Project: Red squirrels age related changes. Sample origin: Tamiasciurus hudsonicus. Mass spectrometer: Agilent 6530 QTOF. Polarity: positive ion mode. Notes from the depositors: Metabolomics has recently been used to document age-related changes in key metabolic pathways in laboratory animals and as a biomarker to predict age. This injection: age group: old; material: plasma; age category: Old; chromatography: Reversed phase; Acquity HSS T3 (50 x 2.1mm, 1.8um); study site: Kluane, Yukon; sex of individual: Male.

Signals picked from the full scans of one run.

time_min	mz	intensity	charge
5.85	360.204	7.8e3	1
5.85	134.041	2.8e3	-
5.88	167.018	2.9e3	-
5.89	183.066	1.2e4	1
5.89	143.071	3.5e3	-
5.89	125.061	2.8e3	-
5.90	126.979	3.9e3	-
5.92	185.116	1.0e4	1
5.94	212.090	2.9e3	-
5.95	190.109	3.4e3	-
6.00	213.080	5.4e3	-
6.07	257.101	9.2e3	1
6.08	217.107	3.0e3	-
6.10	172.098	3.8e3	-
6.13	305.158	9.7e3	1
6.13	283.176	3.7e3	-
6.22	116.029	3.2e3	-
6.24	211.096	4.5e3	-
6.26	318.112	6.6e3	-
6.26	300.101	3.6e3	1
6.40	260.187	1.9e4	1
6.45	203.139	6.4e3	1
6.46	233.093	6.2e3	-
6.50	114.128	1.2e4	1
6.50	385.128	6.1e3	1
6.50	317.140	2.9e3	-
6.51	380.172	4.6e3	1
6.53	171.100	3.5e3	-
6.55	209.080	5.3e3	-
6.60	233.093	3.1e3	-
6.61	273.086	2.8e3	-
6.62	252.106	3.1e3	-
6.67	131.050	3.4e3	-
6.68	107.050	1.2e4	1
6.68	189.052	9.8e3	-
6.68	149.060	6.3e3	-
6.69	190.086	2.8e3	-
6.75	369.132	7.0e3	1
6.75	364.177	5.0e3	1
6.75	329.140	5.2e3	1
6.75	283.136	2.8e3	-
6.80	139.112	1.2e4	1
6.84	446.231	6.0e3	1
6.90	183.064	1.2e4	1
6.90	143.071	5.0e3	-
6.98	255.128	6.4e3	1
6.99	196.095	9.0e3	-
6.99	174.113	7.4e3	1
6.99	156.102	3.2e3	-
7.00	128.107	5.2e3	-
7.03	182.985	5.3e3	1
7.03	216.064	4.6e3	-
7.04	194.081	2.8e3	-
7.07	142.966	3.1e3	-
7.13	126.978	4.3e3	-
7.13	215.136	4.2e3	-
7.15	349.184	1.4e4	1
7.15	344.229	4.3e3	1
7.17	327.202	3.7e3	1
7.19	297.139	8.1e3	1
7.33	209.116	1.3e4	1
7.33	127.044	3.4e3	-
7.34	156.102	1.3e4	1
7.34	132.102	9.4e3	1
7.35	128.108	1.8e4	1
7.35	86.097	5.5e3	-
7.35	127.047	3.2e3	-
7.35	426.207	3.1e3	1
7.40	126.979	4.0e3	-
7.45	215.126	5.6e3	1
7.47	126.978	4.3e3	-
7.55	223.094	9.4e3	-
7.55	165.091	3.4e3	-
7.56	283.133	1.6e4	1
7.56	329.139	1.0e4	1
7.56	311.128	6.1e3	-
7.56	182.565	3.5e3	-
7.58	206.081	8.5e3	-
7.58	228.064	5.2e3	-
7.63	181.084	3.0e3	-
7.75	377.146	1.1e4	1
7.81	146.062	3.0e3	-
7.81	181.084	2.8e3	-
7.82	147.058	1.6e4	1
7.88	230.080	1.4e4	1
7.88	162.092	3.8e3	-
7.89	208.098	1.8e4	-
7.89	166.087	4.6e3	-
7.89	210.110	4.1e3	-
7.89	170.118	3.6e3	-
7.89	209.106	3.2e3	-
7.91	239.090	1.1e4	1
7.91	199.097	4.4e3	1
7.91	281.140	2.8e3	-
7.91	187.097	1.1e4	-
7.96	500.273	2.9e3	1
7.97	500.269	3.2e3	1
8.01	319.078	8.0e3	1
8.06	239.093	2.8e3	-
8.06	393.209	1.3e4	1
8.06	388.254	5.3e3	1
8.06	371.227	4.1e3	1
8.08	128.107	4.4e3	-
8.08	142.967	3.0e3	-
8.11	269.090	1.1e4	1
8.12	267.156	2.8e3	1
8.16	195.113	3.2e3	1
8.31	253.098	3.9e3	-
8.31	251.104	3.7e3	-
8.36	185.115	6.4e3	-
8.41	226.106	4.1e3	-
8.42	204.123	5.1e3	-
8.45	209.116	4.3e3	1
8.46	157.086	1.4e4	-
8.46	175.096	4.4e3	1
8.48	267.157	4.3e3	-
8.59	176.071	5.9e3	-
8.61	177.071	3.0e3	-
8.65	741.243	2.9e3	2
8.66	271.089	3.9e3	-
8.66	299.165	1.0e4	1
8.66	385.106	8.1e3	1
8.66	386.637	7.8e3	2
8.66	483.122	2.9e3	-
8.66	361.163	2.8e3	-
8.67	301.145	6.9e3	1
8.67	297.151	6.9e3	1
8.67	347.150	6.8e3	1
8.67	885.335	6.1e3	2
8.67	237.127	5.8e3	-
8.67	221.132	4.4e3	1
8.67	675.280	3.0e3	1
8.68	366.127	1.8e4	2
8.68	737.256	4.5e3	1
8.68	747.210	4.3e3	1
8.68	213.566	3.6e3	-
8.69	473.115	2.9e3	-
8.70	203.079	5.6e3	1
8.70	447.075	3.3e3	1
8.71	234.079	9.2e3	2
8.71	431.103	5.0e3	1
8.71	427.091	8.4e3	-
8.71	773.232	4.2e3	1
8.71	429.090	2.9e3	-
8.72	212.089	5.9e3	-
8.74	269.139	4.6e3	-
8.75	211.095	5.1e3	-
8.76	228.064	9.2e3	-
8.77	206.081	7.6e3	-
8.78	131.049	6.6e3	1
8.80	143.033	3.2e3	-
8.82	313.109	8.4e3	1
8.82	335.090	6.6e3	1
8.86	415.254	4.1e3	1
8.87	437.236	1.3e4	1
8.87	432.281	5.0e3	1
8.91	238.108	8.0e3	-
8.91	241.106	3.8e3	-
8.91	260.090	4.3e3	-
9.07	183.099	6.5e3	-
9.07	143.106	4.4e3	1
9.07	388.235	3.6e3	1
9.07	125.096	3.5e3	-
9.07	205.568	3.0e3	-
9.08	285.149	1.7e4	1
9.08	719.305	7.9e3	1
9.08	235.087	6.9e3	2
9.08	349.165	4.2e3	-
9.08	345.170	2.8e3	-
9.09	241.158	8.0e3	1
9.17	126.978	4.7e3	-
9.19	192.066	3.7e3	-
9.29	237.110	3.1e3	-
9.35	184.993	2.8e3	-
9.40	193.084	3.2e3	-
9.58	481.263	1.1e4	1
9.58	476.306	4.9e3	1
9.58	459.281	3.9e3	-
9.61	181.085	3.4e3	-
9.62	237.111	4.5e3	-
9.66	211.096	3.2e3	-
9.71	184.998	2.8e3	-
9.78	232.097	5.3e3	1
9.78	254.079	3.3e3	-
9.80	203.066	3.0e3	-
9.81	253.117	2.8e3	-
9.83	215.139	7.0e3	1
9.83	269.147	6.1e3	1
9.83	172.133	3.7e3	-
9.93	195.100	4.5e3	-
9.94	210.111	7.2e3	-
9.95	188.128	3.9e3	1
10.05	186.149	3.7e3	-
10.06	184.997	2.8e3	-
10.07	199.129	7.6e3	1
10.14	184.993	3.1e3	-
10.21	184.997	2.9e3	-
10.22	525.289	9.3e3	1
10.22	520.333	3.7e3	-
10.22	503.309	3.4e3	-
10.24	163.133	1.2e4	1
10.24	107.071	3.6e3	-
10.26	207.159	4.3e3	-
10.28	197.079	1.8e4	-
10.28	143.071	5.5e3	-
10.28	175.097	5.1e3	-
10.29	203.110	3.9e3	-
10.30	220.137	9.2e3	1
10.39	131.107	3.0e3	-
10.40	207.159	5.8e3	-
10.53	207.158	4.8e3	-
10.54	229.141	1.6e4	1
10.55	143.960	3.7e3	-
10.61	130.066	3.2e3	-
10.62	190.087	1.1e4	1
10.65	169.122	3.2e3	1
10.66	227.126	6.6e3	-
10.72	299.129	3.5e3	-
10.72	497.142	3.4e3	1
10.80	569.315	6.0e3	1
10.80	184.992	3.3e3	-
10.82	233.080	7.0e3	1
10.83	179.105	5.5e3	1
10.84	285.095	5.8e3	-
10.84	171.149	4.8e3	1
10.85	392.704	1.3e4	2
10.87	247.094	8.5e3	1
10.87	315.144	4.6e3	1
10.88	337.127	5.1e3	1
10.93	237.111	1.3e4	1
10.93	137.096	3.3e3	-
10.95	206.139	8.4e3	1
10.95	284.059	5.8e3	-
10.96	125.096	9.8e3	-
10.96	134.548	7.7e3	-
10.96	203.129	3.1e3	-
10.96	126.090	2.8e3	-
10.97	227.062	6.5e3	-
10.97	415.164	4.8e3	1
10.97	97.102	4.4e3	1
10.97	268.086	4.4e3	-
10.97	233.078	3.8e3	-
10.97	421.181	3.2e3	-
10.97	125.542	3.1e3	-
10.97	283.053	3.1e3	-
10.97	153.091	2.9e3	-
10.97	189.112	1.4e4	1
10.99	341.122	3.9e3	-
11.05	189.022	4.4e3	1
11.06	236.016	2.8e3	1
11.07	246.022	5.0e3	-
11.13	323.150	6.2e3	1
11.13	345.133	4.0e3	-
11.13	218.138	3.9e3	-
11.13	245.117	3.0e3	1
11.14	224.106	2.9e3	-
11.15	201.112	8.8e3	1
11.15	218.140	4.5e3	1
11.24	227.126	1.6e4	1
11.24	169.122	5.6e3	1
11.25	184.993	3.4e3	-
11.26	209.096	7.0e3	-
11.26	237.111	3.8e3	-
11.28	195.100	9.6e3	1
11.28	155.107	5.6e3	1
11.32	217.047	1.7e4	1
11.32	318.167	2.9e3	2
11.32	163.039	8.7e3	1
11.32	613.341	3.9e3	1
11.36	143.959	3.7e3	-
11.40	223.096	3.0e3	-
11.51	184.990	3.5e3	-
11.51	229.141	3.3e3	-
11.57	273.161	3.1e3	-
11.58	157.122	4.3e3	-
11.58	209.117	3.6e3	-
11.59	197.115	4.9e3	-
11.59	139.112	3.2e3	1
11.59	267.123	2.8e3	-
11.61	184.994	3.7e3	-
11.62	223.096	2.8e3	-
11.64	429.174	5.4e3	1
11.67	374.255	7.3e3	1
11.68	363.217	4.0e3	1
11.71	131.049	3.0e3	-
11.72	267.123	5.7e3	-
11.75	227.126	2.8e3	-
11.76	184.992	3.5e3	-
11.80	340.179	2.9e3	2
11.86	190.086	2.9e3	-
11.87	191.084	9.1e3	1
11.87	213.066	5.2e3	-
11.92	183.100	8.4e3	-
11.92	143.107	4.5e3	-
11.92	125.097	3.4e3	-
12.03	297.167	4.1e3	1
12.05	361.141	5.0e3	1
12.10	184.995	3.7e3	-
12.16	143.960	4.2e3	-
12.17	184.992	3.9e3	-
12.23	362.193	2.8e3	2
12.25	297.169	3.3e3	1
12.26	364.197	2.8e3	-
12.27	369.154	1.0e4	-
12.27	253.143	4.6e3	-
12.27	209.117	5.0e3	-
12.30	151.076	8.8e3	-
12.31	249.112	6.5e3	-
12.31	126.977	6.4e3	-
12.33	223.095	9.0e3	-
12.33	183.101	3.4e3	1
12.33	334.222	3.3e3	-
12.34	251.156	3.9e3	-
12.37	126.978	6.3e3	-
12.37	416.265	3.8e3	-
12.45	188.165	9.2e3	1
12.45	319.116	4.1e3	1
12.46	155.107	7.4e3	1
12.47	195.100	1.4e4	1
12.60	184.994	4.1e3	-
12.65	369.154	4.7e3	1
12.65	435.250	3.4e3	1
12.75	295.188	8.6e3	1
12.78	149.003	3.1e3	-
12.86	175.112	5.2e3	1
12.89	253.141	4.6e3	-
12.93	369.153	3.7e3	1
13.00	139.111	4.2e3	1
13.00	197.114	3.9e3	-
13.02	157.122	3.6e3	1
13.08	166.086	3.6e3	-
13.11	253.176	2.8e3	-
13.13	97.969	5.4e3	-
13.16	143.960	5.2e3	-
13.18	355.139	6.2e3	1
13.18	207.136	4.8e3	-
13.18	225.111	1.2e4	1
13.18	185.118	5.7e3	1
13.18	193.159	3.2e3	-
13.19	409.184	7.5e3	1
13.30	245.075	4.3e3	-
13.30	224.127	3.7e3	1
13.33	166.087	4.4e3	-
13.33	184.992	4.4e3	-
13.38	288.127	2.9e3	-
13.44	325.132	3.2e3	-
13.55	143.962	4.9e3	-
13.56	389.231	3.2e3	1
13.59	383.184	4.3e3	1
13.60	361.202	1.4e4	1
13.61	253.142	2.9e3	1
13.63	308.223	3.7e3	-
13.64	184.991	4.7e3	-
13.65	121.100	9.4e3	1
13.65	139.112	3.9e3	-
13.66	167.107	1.1e4	1
13.66	149.096	7.0e3	-
13.66	232.998	3.0e3	-
13.66	123.117	2.8e3	-
13.69	158.013	2.9e3	-
13.70	214.089	9.7e3	1
13.71	236.071	1.2e4	-
13.71	223.132	2.9e3	-
13.73	246.022	1.8e4	1
13.73	380.118	1.3e4	1
13.73	277.041	1.2e4	1
13.73	97.989	9.0e3	-
13.73	235.028	8.8e3	-
13.73	357.129	6.7e3	1
13.73	189.022	6.5e3	1
13.73	139.019	6.1e3	-
13.73	245.084	3.9e3	2
13.73	355.062	3.6e3	-
13.73	165.092	3.2e3	-
13.74	151.076	1.7e4	1
13.74	339.092	1.6e4	1
13.74	190.563	9.4e3	1
13.74	136.043	7.4e3	-
13.74	287.048	6.9e3	1
13.74	396.089	5.5e3	-
13.74	253.067	4.4e3	1
13.74	289.052	4.2e3	1
13.74	489.159	3.9e3	1
13.74	271.080	3.4e3	-
13.74	395.084	3.3e3	-
13.74	354.055	3.1e3	-
13.75	276.055	6.4e3	-
13.75	127.111	3.2e3	-
13.76	187.133	1.4e4	1
13.77	169.122	5.0e3	1
13.77	211.129	2.9e3	-
13.78	180.102	3.4e3	-
13.84	184.989	4.6e3	-
13.89	365.122	1.1e4	1
13.90	167.106	4.2e3	-
13.90	121.097	3.8e3	1
13.92	185.117	4.2e3	-
13.93	225.111	7.6e3	-
13.95	348.238	4.7e3	1
14.04	747.409	7.8e3	1
